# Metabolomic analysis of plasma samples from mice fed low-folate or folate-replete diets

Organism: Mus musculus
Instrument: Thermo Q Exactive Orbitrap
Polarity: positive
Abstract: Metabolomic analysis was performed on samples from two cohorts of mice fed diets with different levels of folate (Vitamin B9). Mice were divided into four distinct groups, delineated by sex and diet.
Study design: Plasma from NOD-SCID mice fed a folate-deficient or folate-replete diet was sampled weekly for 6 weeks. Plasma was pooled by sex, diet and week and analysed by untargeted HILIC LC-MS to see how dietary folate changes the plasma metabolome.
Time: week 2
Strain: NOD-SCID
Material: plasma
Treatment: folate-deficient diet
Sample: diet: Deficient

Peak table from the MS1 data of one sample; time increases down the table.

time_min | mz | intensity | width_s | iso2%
3.00 | 237.123 | 1.1e5 | 12 | -
3.00 | 169.086 | 1.0e5 | 12 | -
3.00 | 125.082 | 1.0e5 | 18 | -
3.00 | 154.045 | 1.0e5 | 32 | -
3.02 | 235.119 | 6.2e5 | 19 | -
3.02 | 124.052 | 4.4e5 | 12 | -
3.02 | 135.097 | 3.6e5 | 19 | -
3.02 | 212.084 | 3.5e5 | 41 | -
3.02 | 105.034 | 3.2e5 | 18 | -
3.02 | 840.732 | 2.2e5 | 37 | -
3.02 | 92.046 | 2.1e5 | 63 | -
3.02 | 91.971 | 2.1e5 | 12 | -
3.02 | 829.752 | 2.1e5 | 27 | -
3.02 | 181.061 | 1.7e5 | 18 | -
3.02 | 219.174 | 1.4e5 | 8 | -
3.02 | 265.118 | 1.3e5 | 20 | -
3.02 | 249.185 | 1.1e5 | 8 | -
3.02 | 92.602 | 1.1e5 | 21 | -
3.02 | 769.591 | 9.8e4 | 8 | -
3.02 | 455.178 | 9.6e4 | 14 | -
3.04 | 835.074 | 8.6e5 | 84 | -
3.04 | 225.110 | 2.2e5 | 18 | -
3.04 | 837.547 | 1.7e5 | 42 | -
3.06 | 829.418 | 5.4e5 | 24 | -
3.06 | 192.069 | 5.1e5 | 18 | -
3.06 | 177.066 | 4.5e5 | 13 | -
3.06 | 90.177 | 1.9e5 | 6 | -
3.06 | 152.107 | 1.5e5 | 30 | -
3.06 | 152.071 | 1.4e5 | 32 | -
3.06 | 137.108 | 1.3e5 | 82 | -
3.06 | 226.107 | 1.3e5 | 13 | -
3.06 | 186.149 | 1.1e5 | 15 | -
3.06 | 795.608 | 8.6e4 | 8 | -
3.08 | 144.066 | 6.4e5 | 19 | -
3.08 | 157.170 | 3.2e5 | 42 | -
3.08 | 856.580 | 1.9e5 | 12 | -
3.08 | 787.662 | 1.8e5 | 11 | -
3.08 | 175.048 | 1.5e5 | 13 | -
3.08 | 796.523 | 1.5e5 | 51 | -
3.08 | 176.118 | 1.4e5 | 12 | -
3.08 | 162.055 | 1.3e5 | 17 | -
3.08 | 900.799 | 1.3e5 | 9 | -
3.08 | 139.112 | 1.0e5 | 23 | -
3.08 | 92.676 | 9.7e4 | 26 | -
3.08 | 127.087 | 9.4e4 | 15 | -
3.10 | 150.058 | 6.8e5 | 14 | -
3.10 | 229.097 | 4.5e5 | 15 | -
3.10 | 264.123 | 2.3e5 | 19 | -
3.10 | 204.069 | 1.9e5 | 26 | -
3.10 | 391.157 | 1.9e5 | 39 | -
3.10 | 840.399 | 1.8e5 | 11 | -
3.10 | 163.075 | 1.6e5 | 48 | -
3.10 | 277.118 | 1.4e5 | 17 | -
3.10 | 171.102 | 1.3e5 | 8 | -
3.10 | 97.040 | 1.2e5 | 32 | -
3.10 | 171.117 | 9.7e4 | 11 | -
3.10 | 804.404 | 9.7e4 | 25 | -
3.10 | 92.639 | 9.5e4 | 19 | -
3.10 | 138.055 | 9.2e4 | 14 | -
3.10 | 120.066 | 8.9e4 | 8 | -
3.12 | 86.060 | 8.0e5 | 19 | -
3.12 | 167.107 | 3.8e5 | 30 | -
3.12 | 621.564 | 2.7e5 | 17 | -
3.12 | 137.043 | 2.4e5 | 14 | -
3.12 | 384.221 | 2.4e5 | 99 | -
3.12 | 135.060 | 2.3e5 | 63 | -
3.12 | 91.971 | 2.1e5 | 24 | -
3.12 | 864.575 | 2.0e5 | 46 | -
3.12 | 185.117 | 1.6e5 | 25 | -
3.12 | 860.544 | 1.6e5 | 19 | -
3.12 | 200.084 | 1.5e5 | 17 | -
3.12 | 140.034 | 1.5e5 | 19 | -
3.12 | 220.108 | 1.5e5 | 23 | -
3.12 | 441.224 | 1.3e5 | 19 | -
3.12 | 137.096 | 1.2e5 | 12 | -
3.12 | 401.247 | 1.1e5 | 19 | -
3.13 | 835.744 | 8.6e5 | 99 | -
3.13 | 201.102 | 8.6e5 | 17 | -
3.13 | 836.076 | 6.1e5 | 36 | -
3.13 | 188.071 | 5.9e5 | 19 | -
3.13 | 135.107 | 3.8e5 | 25 | -
3.13 | 212.106 | 3.4e5 | 13 | -
3.13 | 253.128 | 2.3e5 | 36 | -
3.13 | 841.067 | 1.9e5 | 43 | -
3.13 | 212.013 | 1.7e5 | 63 | -
3.13 | 872.767 | 1.6e5 | 13 | -
3.13 | 792.588 | 1.5e5 | 21 | -
3.13 | 90.290 | 1.2e5 | 35 | -
3.13 | 100.112 | 1.1e5 | 17 | -
3.13 | 638.571 | 1.1e5 | 12 | -
3.13 | 420.331 | 1.0e5 | 73 | -
3.13 | 171.109 | 9.8e4 | 12 | -
3.15 | 192.087 | 4.7e5 | 13 | -
3.15 | 239.175 | 2.1e5 | 19 | -
3.15 | 122.060 | 1.8e5 | 14 | -
3.15 | 199.108 | 1.4e5 | 26 | -
3.15 | 229.119 | 1.3e5 | 39 | -
3.15 | 87.623 | 1.3e5 | 13 | -
3.15 | 92.083 | 1.2e5 | 26 | -
3.15 | 731.605 | 9.8e4 | 24 | -
